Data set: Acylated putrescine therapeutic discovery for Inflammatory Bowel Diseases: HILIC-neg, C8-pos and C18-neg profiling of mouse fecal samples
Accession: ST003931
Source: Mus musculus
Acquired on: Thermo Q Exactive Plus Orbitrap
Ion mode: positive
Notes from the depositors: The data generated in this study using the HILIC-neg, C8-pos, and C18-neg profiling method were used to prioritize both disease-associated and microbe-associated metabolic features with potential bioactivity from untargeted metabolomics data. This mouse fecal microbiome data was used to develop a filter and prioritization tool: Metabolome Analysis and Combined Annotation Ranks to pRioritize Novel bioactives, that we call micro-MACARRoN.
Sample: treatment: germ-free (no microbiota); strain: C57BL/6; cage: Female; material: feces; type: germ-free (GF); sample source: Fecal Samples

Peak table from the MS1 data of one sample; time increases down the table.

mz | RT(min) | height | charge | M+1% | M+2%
508.377 | 5.35 | 7.8e5 | 1 | 29 | -
408.368 | 5.35 | 6.5e5 | - | - | -
675.488 | 5.35 | 5.0e5 | - | - | -
364.342 | 5.35 | 4.7e5 | - | - | -
467.279 | 5.35 | 4.3e5 | - | - | -
329.247 | 5.35 | 4.1e5 | - | - | -
737.581 | 5.35 | 4.0e5 | - | - | -
489.020 | 5.35 | 3.8e5 | - | - | -
347.315 | 5.35 | 3.2e5 | - | - | -
553.380 | 5.35 | 2.9e5 | 3 | 110 | -
578.436 | 5.35 | 2.3e5 | - | - | -
779.632 | 5.36 | 8.8e5 | 1 | 76 | -
330.337 | 5.36 | 5.5e5 | - | - | -
733.520 | 5.36 | 5.0e5 | - | - | -
399.327 | 5.36 | 9.9e5 | - | - | -
314.306 | 5.36 | 9.6e5 | 1 | 24 | -
1081.825 | 5.36 | 6.8e5 | - | - | -
752.620 | 5.36 | 5.9e5 | - | - | -
734.523 | 5.36 | 3.9e5 | - | - | -
270.279 | 5.36 | 3.7e5 | - | - | -
485.271 | 5.36 | 2.5e5 | - | - | -
778.635 | 5.36 | 2.4e5 | - | - | -
568.389 | 5.37 | 3.8e5 | 3 | 66 | -
396.259 | 5.37 | 3.6e5 | - | - | -
427.390 | 5.37 | 3.5e5 | - | - | -
659.477 | 5.37 | 2.9e5 | - | - | -
373.211 | 5.37 | 2.9e5 | - | - | -
703.504 | 5.37 | 2.4e5 | - | - | -
673.473 | 5.37 | 2.2e5 | - | - | -
745.567 | 5.37 | 7.8e5 | 1 | 19 | -
343.194 | 5.37 | 4.8e5 | - | - | -
353.296 | 5.37 | 2.7e5 | - | - | -
679.487 | 5.37 | 2.1e5 | - | - | -
614.949 | 5.37 | 2.1e5 | - | - | -
742.565 | 5.38 | 1.3e6 | - | - | -
305.247 | 5.38 | 1.1e6 | 1 | 25 | -
622.421 | 5.38 | 1.0e6 | - | - | -
649.472 | 5.38 | 7.9e5 | 1 | 37 | -
486.295 | 5.38 | 6.7e5 | 1 | 33 | -
645.417 | 5.38 | 5.8e5 | 1 | 51 | -
681.505 | 5.38 | 3.8e5 | 1 | 51 | -
568.055 | 5.38 | 3.6e5 | - | - | -
755.623 | 5.38 | 2.8e5 | - | - | -
941.621 | 5.38 | 2.6e5 | - | - | -
483.256 | 5.38 | 2.2e5 | - | - | -
732.523 | 5.38 | 2.1e5 | - | - | -
713.511 | 5.38 | 1.0e6 | 1 | 47 | -
419.293 | 5.38 | 9.2e5 | 1 | 41 | -
658.474 | 5.38 | 6.5e5 | - | - | -
401.198 | 5.38 | 3.6e5 | - | - | -
712.515 | 5.38 | 3.2e5 | - | - | -
1080.829 | 5.38 | 3.1e5 | - | - | -
404.282 | 5.39 | 8.2e5 | - | - | -
623.437 | 5.39 | 7.3e5 | 1 | 58 | -
739.529 | 5.39 | 4.7e5 | - | - | -
466.330 | 5.39 | 3.8e5 | - | - | -
607.458 | 5.39 | 3.3e5 | - | - | -
942.719 | 5.39 | 3.2e5 | - | - | -
418.298 | 5.39 | 3.0e5 | - | - | -
457.240 | 5.39 | 3.0e5 | - | - | -
528.343 | 5.39 | 2.6e5 | - | - | -
471.256 | 5.39 | 2.4e5 | - | - | -
967.717 | 5.39 | 2.3e5 | - | - | -
943.716 | 5.39 | 1.2e6 | 1 | 55 | 24
387.182 | 5.39 | 8.0e5 | - | - | -
917.623 | 5.39 | 7.8e5 | 1 | 67 | 18
378.232 | 5.39 | 5.6e5 | - | - | -
929.713 | 5.39 | 2.6e5 | - | - | -
603.428 | 5.39 | 2.2e5 | - | - | -
378.267 | 5.40 | 9.6e5 | - | - | -
337.168 | 5.40 | 5.7e5 | - | - | -
365.201 | 5.40 | 3.7e5 | - | - | -
497.431 | 5.40 | 2.9e5 | - | - | -
629.452 | 5.40 | 2.8e5 | 1 | 40 | -
281.248 | 5.40 | 2.6e5 | - | - | -
581.731 | 5.40 | 2.0e5 | - | - | -
263.237 | 5.40 | 5.6e5 | - | - | -
546.399 | 5.40 | 4.7e5 | - | - | -
472.280 | 5.40 | 3.5e5 | - | - | -
351.220 | 5.40 | 3.4e5 | - | - | -
421.306 | 5.40 | 3.3e5 | 1 | 27 | -
806.046 | 5.40 | 3.2e5 | - | - | -
339.163 | 5.40 | 3.1e5 | - | - | -
879.676 | 5.40 | 3.1e5 | 1 | 54 | -
740.533 | 5.40 | 2.5e5 | - | - | -
805.576 | 5.40 | 2.4e5 | 2 | 69 | -
329.236 | 5.40 | 2.3e5 | - | - | -
386.363 | 5.40 | 2.1e5 | - | - | -
379.216 | 5.41 | 9.4e5 | 1 | 27 | -
627.434 | 5.41 | 5.9e5 | - | - | -
923.639 | 5.41 | 5.2e5 | 1 | 65 | -
636.461 | 5.41 | 4.3e5 | 2 | 65 | -
537.700 | 5.41 | 3.7e5 | - | - | -
782.536 | 5.41 | 2.2e5 | 2 | 78 | -
336.326 | 5.41 | 1.3e6 | 1 | 27 | -
655.489 | 5.41 | 8.1e5 | 1 | 36 | -
432.384 | 5.41 | 5.7e5 | 1 | 32 | -
337.205 | 5.41 | 3.7e5 | - | - | -
527.702 | 5.41 | 2.9e5 | 3 | 55 | -
761.549 | 5.41 | 2.8e5 | 1 | 41 | -
639.390 | 5.41 | 2.3e5 | - | - | -
910.633 | 5.41 | 2.3e5 | - | - | -
683.388 | 5.41 | 2.3e5 | 1 | 39 | -
343.204 | 5.41 | 2.1e5 | - | - | -
323.258 | 5.41 | 2.2e5 | - | - | -
355.284 | 5.42 | 8.0e5 | - | - | -
365.260 | 5.42 | 4.0e5 | - | - | -
628.437 | 5.42 | 2.3e5 | - | - | -
257.267 | 5.42 | 5.4e5 | - | - | -
582.425 | 5.42 | 4.5e5 | 1 | 46 | -
407.315 | 5.43 | 3.6e5 | - | - | -
597.520 | 5.43 | 2.4e5 | - | - | -
424.342 | 5.43 | 3.7e5 | 1 | 32 | -
247.133 | 5.43 | 3.2e5 | - | - | -
842.558 | 5.43 | 2.2e5 | - | - | -
429.298 | 5.44 | 5.0e5 | - | - | -
783.565 | 5.44 | 2.3e5 | - | - | -
361.272 | 5.44 | 2.2e5 | - | - | -
762.051 | 5.44 | 3.1e5 | - | - | -
356.316 | 5.44 | 2.3e5 | - | - | -
357.281 | 5.44 | 2.1e5 | - | - | -
308.295 | 5.45 | 4.7e5 | 1 | 29 | -
393.199 | 5.45 | 3.1e5 | - | - | -
421.783 | 5.45 | 2.4e5 | - | - | -
562.327 | 5.45 | 3.6e5 | - | - | -
526.289 | 5.45 | 4.5e5 | 1 | 38 | -
438.298 | 5.45 | 4.4e5 | 1 | 27 | -
452.315 | 5.45 | 3.9e5 | - | - | -
394.296 | 5.45 | 3.7e5 | 1 | 31 | -
614.341 | 5.46 | 3.0e5 | - | - | -
394.332 | 5.46 | 8.3e5 | 1 | 29 | -
273.258 | 5.46 | 4.9e5 | 1 | 17 | -
416.313 | 5.46 | 2.4e5 | 1 | 39 | -
567.353 | 5.47 | 3.6e5 | - | - | -
552.376 | 5.47 | 2.7e5 | 3 | 115 | -
289.293 | 5.47 | 3.8e5 | - | - | -
385.235 | 5.48 | 8.3e5 | 1 | 29 | -
558.051 | 5.48 | 4.3e5 | 3 | 85 | -
508.702 | 5.49 | 2.8e5 | - | - | -
455.170 | 5.49 | 2.6e5 | - | - | -
523.043 | 5.49 | 3.1e5 | 3 | 75 | -
552.394 | 5.49 | 2.3e5 | 3 | 93 | -
383.316 | 5.49 | 2.2e5 | 1 | 27 | -
494.361 | 5.49 | 2.1e5 | - | - | -
567.069 | 5.49 | 2.1e5 | - | - | -
405.298 | 5.50 | 5.7e5 | 1 | 21 | -
449.154 | 5.50 | 4.6e5 | - | - | -
538.053 | 5.50 | 2.3e5 | - | - | -
566.349 | 5.51 | 1.0e6 | - | - | -
572.727 | 5.51 | 3.5e5 | 3 | 94 | -
508.367 | 5.51 | 3.5e5 | - | - | -
754.036 | 5.51 | 3.3e5 | 2 | 54 | -
731.521 | 5.51 | 3.9e5 | 2 | 76 | -
710.010 | 5.51 | 3.7e5 | - | - | -
775.547 | 5.51 | 2.7e5 | 2 | 79 | -
493.692 | 5.52 | 2.9e5 | 3 | 66 | -
537.718 | 5.52 | 2.8e5 | - | - | -
479.017 | 5.52 | 2.3e5 | 3 | 74 | -
424.283 | 5.53 | 5.9e5 | 1 | 29 | -
709.509 | 5.53 | 4.6e5 | 1 | 47 | -
250.178 | 5.53 | 3.7e5 | 1 | 20 | -
296.220 | 5.53 | 6.2e5 | 1 | 19 | -
753.534 | 5.53 | 3.4e5 | - | - | -
723.577 | 5.54 | 2.1e5 | 1 | 51 | -
348.290 | 5.54 | 8.7e5 | 1 | 27 | -
458.399 | 5.54 | 5.5e5 | 1 | 38 | -
687.495 | 5.54 | 4.3e5 | 2 | 84 | -
580.365 | 5.55 | 1.2e6 | 1 | 33 | 6
249.185 | 5.55 | 3.7e5 | 1 | 22 | -
587.402 | 5.55 | 3.0e5 | 3 | 98 | -
383.256 | 5.55 | 1.2e6 | 1 | 24 | 7
697.560 | 5.55 | 1.1e6 | 1 | 46 | 11
711.575 | 5.55 | 1.1e6 | 1 | 42 | 12
253.253 | 5.55 | 4.1e5 | 1 | 23 | -
402.338 | 5.55 | 3.5e5 | 1 | 29 | -
356.279 | 5.55 | 3.4e5 | - | - | -
376.342 | 5.56 | 1.0e6 | 1 | 24 | -
577.420 | 5.56 | 2.1e5 | - | - | -
665.482 | 5.56 | 2.9e5 | - | - | -
740.504 | 5.57 | 6.7e5 | 1 | 27 | -
393.278 | 5.57 | 7.0e5 | 1 | 25 | -
761.483 | 5.57 | 5.6e5 | 1 | 46 | 11
557.382 | 5.57 | 3.1e5 | - | - | -
435.270 | 5.58 | 4.0e5 | 1 | 30 | -
739.501 | 5.58 | 1.2e6 | - | - | -
374.307 | 5.58 | 6.0e5 | 1 | 22 | -
421.254 | 5.58 | 4.5e5 | 1 | 24 | -
557.048 | 5.58 | 2.9e5 | - | - | -
325.212 | 5.59 | 5.9e5 | 1 | 21 | -
572.369 | 5.59 | 3.3e5 | 1 | 31 | -
412.379 | 5.60 | 3.9e5 | 1 | 30 | -
851.640 | 5.60 | 3.9e5 | - | - | -
404.316 | 5.60 | 1.1e6 | 1 | 30 | -
574.421 | 5.60 | 5.6e5 | - | - | -
426.298 | 5.60 | 4.3e5 | 1 | 25 | -
364.185 | 5.60 | 3.3e5 | - | - | -
508.340 | 5.60 | 2.3e5 | - | - | -
813.086 | 5.60 | 2.1e5 | - | - | -
379.263 | 5.61 | 7.5e5 | 1 | 21 | -
377.198 | 5.61 | 6.5e5 | - | - | -
635.388 | 5.61 | 5.7e5 | 1 | 34 | -
369.199 | 5.61 | 2.8e5 | - | - | -
278.246 | 5.61 | 6.4e5 | 1 | 17 | -
313.205 | 5.61 | 5.3e5 | - | - | -
354.232 | 5.61 | 3.6e5 | 1 | 20 | -
598.432 | 5.61 | 2.9e5 | 1 | 32 | -
341.200 | 5.62 | 7.0e5 | 1 | 17 | -
845.623 | 5.62 | 6.0e5 | 1 | 48 | -
302.215 | 5.62 | 5.2e5 | - | - | -
807.676 | 5.62 | 3.3e5 | - | - | -
327.221 | 5.62 | 9.4e5 | 1 | 20 | -
393.298 | 5.62 | 6.8e5 | 1 | 23 | -
490.374 | 5.62 | 3.9e5 | 1 | 29 | -
350.305 | 5.62 | 2.6e5 | - | - | -
382.332 | 5.62 | 2.5e5 | - | - | -
353.304 | 5.62 | 2.2e5 | - | - | -
601.452 | 5.62 | 2.1e5 | 1 | 44 | -
351.227 | 5.63 | 1.3e6 | 1 | 21 | -
641.405 | 5.63 | 4.6e5 | 1 | 42 | -
852.643 | 5.63 | 2.1e5 | - | - | -
371.316 | 5.63 | 6.8e5 | 1 | 17 | -
577.398 | 5.63 | 4.1e5 | 3 | 90 | -
328.321 | 5.63 | 4.0e5 | 1 | 19 | -
491.293 | 5.64 | 1.1e6 | 1 | 32 | -
768.558 | 5.64 | 2.2e5 | 2 | 77 | -
444.380 | 5.65 | 1.3e6 | 1 | 22 | -
492.324 | 5.65 | 5.3e5 | - | - | -
513.275 | 5.65 | 3.5e5 | - | - | -
370.332 | 5.65 | 3.2e5 | 1 | 25 | -
475.298 | 5.66 | 3.9e5 | 1 | 40 | -
578.067 | 5.66 | 2.1e5 | - | - | -
266.173 | 5.66 | 1.1e6 | 1 | 13 | -
315.289 | 5.66 | 7.6e5 | 1 | 19 | -
497.280 | 5.66 | 2.7e5 | 1 | 27 | -
258.206 | 5.66 | 4.9e5 | - | - | -
592.409 | 5.66 | 3.2e5 | 3 | 55 | -
571.722 | 5.66 | 2.3e5 | 3 | 106 | -
353.245 | 5.67 | 6.9e5 | 1 | 23 | -
334.332 | 5.67 | 4.1e5 | 1 | 19 | -
362.303 | 5.67 | 3.2e5 | 1 | 22 | -
256.227 | 5.67 | 2.9e5 | - | - | -
431.170 | 5.67 | 2.8e5 | - | - | -
332.316 | 5.67 | 2.3e5 | 1 | 32 | -
348.290 | 5.67 | 1.3e6 | 1 | 26 | -
250.178 | 5.67 | 5.7e5 | 1 | 14 | -
243.196 | 5.67 | 3.2e5 | - | - | -
557.400 | 5.67 | 2.8e5 | 3 | 74 | -
669.614 | 5.67 | 2.7e5 | - | - | -
326.305 | 5.67 | 2.1e5 | - | - | -
782.555 | 5.68 | 2.6e5 | - | - | -
592.074 | 5.69 | 3.4e5 | 1 | 30 | -
589.565 | 5.70 | 1.3e6 | 1 | 40 | 9
406.330 | 5.70 | 1.2e6 | 1 | 25 | -
322.251 | 5.70 | 5.4e5 | 1 | 22 | 15
424.283 | 5.70 | 4.8e5 | 1 | 27 | -
607.084 | 5.70 | 2.8e5 | - | - | -
761.044 | 5.70 | 2.7e5 | 2 | 54 | -
783.057 | 5.70 | 2.5e5 | - | - | -
636.554 | 5.70 | 6.5e5 | 1 | 38 | 9
715.501 | 5.70 | 6.3e5 | - | - | -
566.349 | 5.70 | 4.6e5 | 1 | 35 | -
557.066 | 5.70 | 2.8e5 | - | - | -
399.251 | 5.70 | 2.3e5 | - | - | -
804.568 | 5.70 | 2.2e5 | 2 | 88 | -
527.715 | 5.70 | 3.5e5 | 3 | 98 | -
738.529 | 5.70 | 3.4e5 | - | - | -
252.046 | 5.70 | 2.0e5 | - | - | -
542.390 | 5.71 | 3.9e5 | 3 | 88 | -
456.441 | 5.71 | 3.4e5 | 1 | 31 | -
449.154 | 5.71 | 4.5e5 | - | - | -
513.374 | 5.71 | 2.3e5 | 3 | 65 | -
296.220 | 5.72 | 5.9e5 | 1 | 17 | -
760.542 | 5.72 | 3.2e5 | - | - | -
636.981 | 5.72 | 2.1e5 | - | - | -
664.586 | 5.73 | 9.2e5 | 1 | 46 | -
513.040 | 5.73 | 3.4e5 | - | - | -
606.749 | 5.73 | 2.8e5 | - | - | -
739.031 | 5.74 | 3.1e5 | - | - | -
576.729 | 5.74 | 2.4e5 | 3 | 76 | -
712.579 | 5.74 | 3.8e5 | 1 | 25 | -
716.511 | 5.74 | 3.5e5 | 2 | 77 | -
636.480 | 5.74 | 2.7e5 | 1 | 33 | -
455.335 | 5.74 | 2.4e5 | 1 | 26 | -
498.364 | 5.74 | 2.4e5 | - | - | -
457.185 | 5.75 | 2.3e5 | - | - | -
741.613 | 5.75 | 2.2e5 | - | - | -
425.305 | 5.76 | 5.4e5 | - | - | -
611.109 | 5.76 | 2.4e5 | - | - | -
596.433 | 5.76 | 2.2e5 | - | - | -
334.311 | 5.76 | 5.6e5 | 1 | 24 | -
694.502 | 5.76 | 3.2e5 | 1 | 38 | -
576.395 | 5.76 | 2.8e5 | - | - | -
569.478 | 5.77 | 4.6e5 | 1 | 31 | -
581.757 | 5.77 | 2.6e5 | 3 | 87 | -
560.369 | 5.77 | 2.5e5 | 1 | 28 | -
379.263 | 5.78 | 4.2e5 | - | - | -
395.215 | 5.78 | 3.9e5 | - | - | -
693.436 | 5.78 | 2.6e5 | - | - | -
381.232 | 5.78 | 1.1e6 | 1 | 26 | -
389.198 | 5.78 | 1.1e6 | 1 | 22 | -
609.484 | 5.78 | 8.3e5 | 1 | 43 | 12
305.245 | 5.78 | 7.1e5 | 1 | 23 | -
353.237 | 5.78 | 4.9e5 | - | - | -
929.687 | 5.78 | 4.5e5 | 1 | 55 | -
403.213 | 5.78 | 4.2e5 | - | - | -
631.465 | 5.78 | 3.8e5 | 1 | 41 | -
300.290 | 5.78 | 3.7e5 | - | - | -
496.340 | 5.78 | 3.0e5 | 1 | 28 | -
687.419 | 5.78 | 2.2e5 | - | - | -
452.314 | 5.79 | 5.1e5 | 1 | 27 | -
923.669 | 5.79 | 4.5e5 | 1 | 64 | 18
380.247 | 5.79 | 3.6e5 | - | - | -
885.722 | 5.79 | 2.9e5 | 1 | 64 | -
510.294 | 5.79 | 2.1e5 | - | - | -
508.377 | 5.79 | 1.2e6 | 1 | 28 | -
488.311 | 5.79 | 8.1e5 | 1 | 26 | -
374.307 | 5.79 | 6.3e5 | 1 | 28 | -
339.221 | 5.79 | 3.2e5 | - | - | -
421.309 | 5.80 | 1.2e6 | 1 | 21 | -
406.297 | 5.80 | 8.7e5 | - | - | -
685.535 | 5.80 | 6.7e5 | - | - | -
975.779 | 5.80 | 5.2e5 | 1 | 73 | -
367.216 | 5.80 | 5.0e5 | 1 | 23 | -
420.314 | 5.80 | 3.2e5 | - | - | -
711.575 | 5.80 | 1.0e6 | 1 | 48 | -
719.561 | 5.80 | 7.6e5 | 1 | 44 | -
363.287 | 5.80 | 2.5e5 | - | - | -
499.288 | 5.80 | 2.4e5 | - | - | -
485.271 | 5.80 | 2.1e5 | - | - | -
595.384 | 5.81 | 3.5e5 | - | - | -
513.303 | 5.81 | 3.3e5 | - | - | -
591.069 | 5.81 | 2.7e5 | - | - | -
576.748 | 5.81 | 2.6e5 | - | - | -
304.285 | 5.81 | 2.2e5 | - | - | -
765.603 | 5.81 | 1.2e6 | 1 | 46 | -
983.757 | 5.81 | 4.2e5 | - | - | -
961.774 | 5.81 | 3.3e5 | 1 | 62 | -
782.667 | 5.82 | 6.8e5 | - | - | -
399.328 | 5.82 | 4.4e5 | - | - | -
779.619 | 5.82 | 3.7e5 | - | - | -
714.606 | 5.82 | 2.9e5 | - | - | -
642.603 | 5.82 | 2.6e5 | - | - | -
764.606 | 5.82 | 2.8e5 | - | - | -
805.646 | 5.82 | 2.2e5 | - | - | -
469.349 | 5.82 | 3.1e5 | - | - | -
381.318 | 5.83 | 1.2e6 | - | - | -
612.447 | 5.83 | 8.7e5 | 1 | 38 | -
508.348 | 5.83 | 6.1e5 | - | - | -
510.393 | 5.83 | 5.3e5 | - | - | -
597.080 | 5.83 | 5.1e5 | 3 | 77 | -
757.655 | 5.83 | 4.2e5 | - | - | -
596.745 | 5.84 | 1.0e6 | - | - | -
460.415 | 5.84 | 5.8e5 | - | - | -
745.646 | 5.85 | 1.0e6 | - | - | -
668.618 | 5.85 | 5.6e5 | - | - | -
392.365 | 5.86 | 4.7e5 | - | - | -
442.353 | 5.86 | 7.1e5 | - | - | -
385.311 | 5.86 | 1.3e6 | - | - | -
818.567 | 5.86 | 1.2e6 | - | - | -
763.566 | 5.86 | 9.4e5 | - | - | -
815.593 | 5.87 | 8.9e5 | - | - | -
725.610 | 5.87 | 6.0e5 | - | - | -
350.306 | 5.88 | 1.1e6 | - | - | -
750.601 | 5.88 | 5.3e5 | - | - | -
229.199 | 5.88 | 5.1e5 | - | - | -
314.277 | 5.89 | 5.9e5 | - | - | -
441.338 | 5.89 | 4.4e5 | - | - | -
547.397 | 5.90 | 4.2e5 | - | - | -
381.318 | 5.90 | 1.1e6 | - | - | -
457.284 | 5.90 | 1.1e6 | - | - | -
385.332 | 5.90 | 5.0e5 | - | - | -
742.521 | 5.90 | 4.1e5 | - | - | -
368.425 | 5.91 | 1.0e6 | - | - | -
351.310 | 5.91 | 4.7e5 | - | - | -
741.516 | 5.91 | 4.7e5 | - | - | -
782.667 | 5.91 | 4.2e5 | - | - | -
404.344 | 5.91 | 4.6e5 | - | - | -
767.549 | 5.92 | 3.7e5 | - | - | -
579.244 | 5.92 | 3.0e5 | - | - | -
723.523 | 5.92 | 2.8e5 | - | - | -
349.314 | 5.92 | 3.3e5 | - | - | -
595.742 | 5.92 | 3.0e5 | - | - | -
357.301 | 5.92 | 2.9e5 | - | - | -
764.606 | 5.93 | 4.2e5 | - | - | -
665.499 | 5.93 | 4.2e5 | - | - | -
756.653 | 5.93 | 1.3e6 | 1 | 58 | -
532.387 | 5.93 | 4.9e5 | 3 | 67 | -
525.272 | 5.93 | 4.5e5 | - | - | -
399.270 | 5.93 | 4.0e5 | - | - | -
768.051 | 5.93 | 3.0e5 | - | - | -
384.347 | 5.93 | 2.8e5 | - | - | -
807.593 | 5.93 | 2.7e5 | - | - | -
601.752 | 5.93 | 2.6e5 | - | - | -
630.790 | 5.94 | 3.8e5 | - | - | -
415.358 | 5.94 | 1.3e6 | - | - | -
449.285 | 5.94 | 1.3e6 | - | - | -
332.288 | 5.94 | 9.3e5 | 1 | 13 | -
615.779 | 5.94 | 4.8e5 | 3 | 67 | -
517.712 | 5.94 | 4.0e5 | - | - | -
381.265 | 5.94 | 3.3e5 | - | - | -
